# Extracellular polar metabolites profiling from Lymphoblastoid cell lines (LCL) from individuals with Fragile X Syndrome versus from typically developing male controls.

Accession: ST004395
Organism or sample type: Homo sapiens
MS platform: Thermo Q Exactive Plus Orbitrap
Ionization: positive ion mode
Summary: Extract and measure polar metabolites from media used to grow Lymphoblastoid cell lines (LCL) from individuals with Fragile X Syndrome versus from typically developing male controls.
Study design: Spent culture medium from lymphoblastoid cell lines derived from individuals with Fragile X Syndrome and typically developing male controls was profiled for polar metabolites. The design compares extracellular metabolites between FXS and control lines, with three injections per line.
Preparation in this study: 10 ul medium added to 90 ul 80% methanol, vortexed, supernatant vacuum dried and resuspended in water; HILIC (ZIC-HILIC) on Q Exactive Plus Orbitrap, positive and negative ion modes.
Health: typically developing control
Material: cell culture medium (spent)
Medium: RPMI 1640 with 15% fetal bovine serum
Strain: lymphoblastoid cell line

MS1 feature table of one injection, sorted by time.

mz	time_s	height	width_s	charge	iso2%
256.081	527	9.9e4	29	-	-
352.030	527	9.7e4	11	-	-
124.041	527	8.1e4	23	-	-
240.086	527	7.7e4	11	-	-
101.035	527	7.3e4	10	-	-
329.148	529	1.7e5	13	-	-
912.664	529	1.2e5	11	-	-
177.100	529	1.2e5	19	-	-
339.012	529	1.1e5	7	-	-
303.067	529	6.8e4	7	-	-
137.071	529	6.5e4	62	-	-
163.075	529	5.3e4	7	-	-
337.017	530	2.3e5	10	-	-
291.118	530	2.3e5	16	-	-
358.999	530	1.8e5	9	-	-
215.114	530	1.8e5	11	-	-
130.097	530	1.1e5	12	-	-
347.043	530	1.0e5	9	-	-
285.119	530	9.4e4	9	-	-
262.050	530	9.0e4	6	-	-
259.140	530	9.0e4	14	-	-
360.994	530	8.2e4	7	-	-
144.065	532	4.2e5	13	-	-
115.087	532	3.6e5	16	-	-
114.055	532	3.0e5	16	-	-
221.025	532	2.3e5	13	-	-
98.060	532	1.3e5	19	-	-
160.073	532	7.3e4	11	-	-
129.055	532	6.5e4	14	-	-
295.007	532	6.2e4	7	-	-
247.165	532	5.8e4	9	-	-
199.082	532	4.8e4	10	-	-
177.062	533	4.3e5	16	-	-
141.983	533	1.5e5	23	-	-
134.056	533	1.2e5	14	-	-
231.988	533	8.3e4	13	-	-
114.074	533	7.0e4	14	-	-
485.289	533	6.0e4	69	-	-
274.012	533	5.4e4	12	-	-
216.057	533	5.2e4	9	-	-
323.001	535	3.6e5	9	-	-
220.067	535	1.8e5	13	-	-
232.986	535	1.6e5	13	-	-
188.996	535	1.5e5	13	-	-
272.017	535	1.3e5	14	-	-
133.097	535	1.2e5	16	-	-
230.023	535	1.2e5	14	-	-
200.103	535	8.7e4	13	-	-
106.086	535	6.5e4	58	-	-
95.086	535	5.8e4	54	-	-
270.148	535	4.4e4	35	-	-
187.001	536	3.9e5	13	-	-
230.991	536	3.5e5	14	-	-
228.027	536	3.1e5	14	-	-
344.983	536	2.9e5	10	-	-
227.010	536	1.5e5	16	-	-
324.997	536	1.3e5	10	-	-
346.979	536	9.9e4	10	-	-
182.022	536	9.7e4	14	-	-
155.081	536	7.3e4	19	-	-
283.097	536	6.1e4	17	-	-
180.138	536	4.9e4	55	-	-
174.149	536	4.4e4	46	-	-
333.027	537	1.6e5	10	-	-
366.965	537	1.1e5	10	-	-
311.033	537	9.4e4	7	-	-
345.033	537	8.4e4	13	-	-
302.134	537	6.6e4	12	-	-
345.981	537	6.3e4	7	-	-
185.983	537	5.8e4	6	-	-
219.022	537	5.1e4	7	-	-
113.103	537	5.0e4	25	-	-
117.066	537	4.5e4	23	-	-
218.113	537	4.3e4	6	-	-
355.009	539	6.4e4	10	-	-
197.041	539	6.3e4	7	-	-
163.086	539	3.9e4	13	-	-
241.129	540	1.8e5	10	-	-
199.990	540	1.0e5	12	-	-
252.973	540	9.5e4	13	-	-
519.370	540	6.6e4	55	-	-
113.111	540	5.2e4	22	-	-
179.126	540	4.8e4	35	-	-
260.073	540	4.7e4	9	-	-
197.128	540	4.0e4	46	-	-
124.041	542	9.6e4	7	-	-
160.152	542	5.3e4	28	-	-
306.001	543	6.7e4	16	-	-
329.077	543	5.0e4	10	-	-
178.035	543	4.1e4	29	-	-
329.972	543	3.6e4	7	-	-
616.175	543	3.3e4	10	-	-
262.038	545	2.2e5	15	-	-
351.212	545	5.2e4	9	-	-
88.079	545	5.0e4	19	-	-
140.070	545	4.8e4	23	-	-
150.014	545	3.4e4	6	-	-
107.967	545	3.2e4	10	-	-
222.022	546	8.0e4	12	-	-
114.128	546	5.9e4	61	-	-
